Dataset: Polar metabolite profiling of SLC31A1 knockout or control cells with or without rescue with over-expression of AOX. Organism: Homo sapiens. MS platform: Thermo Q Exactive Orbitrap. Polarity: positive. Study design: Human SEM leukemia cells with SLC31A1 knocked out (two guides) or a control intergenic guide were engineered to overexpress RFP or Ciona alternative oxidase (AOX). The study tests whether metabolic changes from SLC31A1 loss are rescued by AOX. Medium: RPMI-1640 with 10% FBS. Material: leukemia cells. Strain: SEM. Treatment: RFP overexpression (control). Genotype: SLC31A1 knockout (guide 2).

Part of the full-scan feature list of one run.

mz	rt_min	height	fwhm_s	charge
87.621	2.25	7.3e4	66	-
217.107	2.25	7.1e4	99	-
373.061	2.25	7.0e4	40	-
242.175	2.25	6.9e4	26	-
844.668	2.25	5.2e4	36	-
251.047	2.25	4.4e4	26	-
816.639	2.28	3.1e5	63	1
309.126	2.28	2.3e5	43	-
842.653	2.28	1.8e5	63	-
180.102	2.28	1.6e5	36	-
749.614	2.28	1.4e5	63	-
870.687	2.28	1.1e5	37	-
870.989	2.28	7.0e4	36	-
846.659	2.28	6.7e4	14	-
139.075	2.28	6.0e4	25	-
528.180	2.30	2.4e5	9	-
404.074	2.30	2.3e5	8	-
198.149	2.30	2.2e5	10	-
365.008	2.30	1.6e5	9	-
380.036	2.30	1.5e5	28	-
133.076	2.30	1.4e5	32	-
446.992	2.30	1.4e5	24	-
200.165	2.30	9.5e4	67	-
370.045	2.30	9.4e4	30	-
367.004	2.30	8.9e4	11	-
258.170	2.30	6.5e4	28	-
158.118	2.30	6.2e4	64	-
241.155	2.33	6.7e4	78	-
414.005	2.33	4.6e4	30	-
394.069	2.35	8.1e4	35	-
152.107	2.38	5.5e4	45	-
212.149	2.40	2.4e5	36	-
437.046	2.43	6.3e4	27	-
210.013	2.43	6.3e4	30	-
223.154	2.43	6.3e4	12	-
345.230	2.43	5.5e4	9	-
164.074	2.43	5.4e4	11	-
208.016	2.45	1.7e5	33	-
268.960	2.45	9.3e4	9	-
169.086	2.45	8.9e4	60	-
